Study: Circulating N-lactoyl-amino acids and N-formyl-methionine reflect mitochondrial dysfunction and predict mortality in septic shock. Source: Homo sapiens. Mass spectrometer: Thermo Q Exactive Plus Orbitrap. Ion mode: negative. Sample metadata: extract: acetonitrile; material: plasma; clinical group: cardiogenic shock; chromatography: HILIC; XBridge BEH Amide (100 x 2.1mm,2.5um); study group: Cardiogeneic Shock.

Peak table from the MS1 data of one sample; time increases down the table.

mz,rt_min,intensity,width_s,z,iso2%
469.189,2.97,3.8e4,7,-,-
199.059,2.97,3.7e4,7,-,-
513.176,2.99,9.1e5,9,1,-
99.009,2.99,1.9e5,25,-,-
114.936,2.99,1.8e5,19,-,-
529.150,2.99,1.1e5,11,-,-
649.262,2.99,1.1e5,12,-,-
358.101,2.99,9.3e4,20,-,-
245.129,2.99,7.6e4,9,-,-
330.071,2.99,5.3e4,11,-,-
244.085,2.99,5.3e4,15,-,-
130.041,2.99,3.7e4,13,-,-
102.020,2.99,3.6e4,13,-,-
246.044,3.01,1.7e5,12,-,-
368.915,3.01,6.7e4,8,-,-
569.169,3.01,6.3e4,5,-,-
84.029,3.01,5.8e4,22,-,-
108.020,3.01,4.3e4,11,-,-
78.919,3.01,4.1e4,8,-,-
126.019,3.01,3.7e4,11,-,-
132.929,3.01,3.5e4,6,-,-
119.035,3.03,4.8e5,15,-,-
91.030,3.03,2.5e5,22,-,-
128.035,3.03,1.9e5,26,-,-
742.327,3.03,1.2e5,20,-,-
369.119,3.03,7.2e4,6,-,-
277.976,3.03,6.8e4,15,-,-
484.116,3.03,6.6e4,9,-,-
336.159,3.03,6.1e4,9,-,-
242.985,3.03,6.0e4,37,-,-
267.124,3.03,3.8e4,7,-,-
253.217,3.03,3.3e4,6,-,-
70.807,3.03,2.7e4,5,-,-
637.238,3.05,6.9e5,11,1,9
469.081,3.05,3.5e5,26,1,-
177.040,3.05,2.2e5,35,-,-
82.149,3.05,2.1e5,23,-,-
167.035,3.05,1.7e5,22,-,-
653.210,3.05,8.8e4,9,-,-
82.261,3.05,7.5e4,15,-,-
267.090,3.05,7.5e4,13,-,-
159.030,3.05,5.0e4,27,-,-
133.051,3.05,4.9e4,15,-,-
172.098,3.05,4.5e4,8,-,-
761.300,3.07,8.1e5,8,1,12
131.071,3.07,3.9e5,26,-,-
267.075,3.07,3.5e5,9,1,-
561.183,3.07,2.3e5,13,1,-
586.197,3.07,1.7e5,7,1,-
454.172,3.07,1.1e5,15,-,-
479.154,3.07,7.9e4,18,-,-
265.075,3.07,7.9e4,39,-,-
905.321,3.07,5.0e4,7,-,-
172.958,3.07,4.6e4,7,-,-
213.078,3.07,4.4e4,8,-,-
102.038,3.07,3.6e4,9,-,-
497.189,3.09,6.1e5,15,1,-
73.030,3.09,6.0e5,21,-,-
451.159,3.09,3.2e5,6,1,-
548.214,3.09,2.8e5,9,1,-
124.002,3.09,2.3e5,26,-,-
147.066,3.09,2.3e5,15,-,-
777.270,3.09,1.3e5,9,1,-
608.179,3.09,1.3e5,8,-,-
127.001,3.09,1.2e5,11,-,-
446.133,3.09,1.1e5,11,-,-
200.033,3.09,1.0e5,6,-,-
473.167,3.09,9.7e4,8,-,-
344.157,3.09,6.8e4,20,-,-
159.066,3.09,6.1e4,23,-,-
260.054,3.09,5.1e4,11,-,-
288.049,3.09,5.0e4,7,-,-
236.971,3.09,3.6e4,11,-,-
467.133,3.09,3.5e4,5,-,-
775.280,3.09,3.2e4,7,-,-
416.023,3.09,2.7e4,9,-,-
84.592,3.09,2.6e4,5,-,-
159.103,3.11,2.8e5,20,-,-
106.041,3.11,1.0e5,39,-,-
570.195,3.11,8.2e4,5,-,-
547.204,3.11,4.4e4,8,-,-
427.114,3.13,7.6e5,6,1,27
236.010,3.13,1.7e5,6,-,-
125.900,3.13,6.4e4,25,-,-
136.892,3.15,7.8e5,4,-,-
303.052,3.15,5.7e5,5,-,-
197.808,3.15,2.1e5,12,-,-
305.049,3.15,1.7e5,5,-,-
195.811,3.15,1.5e5,18,-,-
443.089,3.15,1.2e5,4,-,-
262.620,3.15,6.4e4,13,-,-
202.072,3.15,6.0e4,11,-,-
156.999,3.15,2.8e4,11,-,-
613.225,3.17,7.3e5,6,1,-
368.117,3.17,4.6e5,15,-,-
369.137,3.17,3.5e5,16,-,-
91.030,3.17,2.7e5,13,-,-
273.992,3.17,2.0e5,6,-,-
489.163,3.17,1.7e5,6,-,-
199.805,3.17,9.5e4,18,-,-
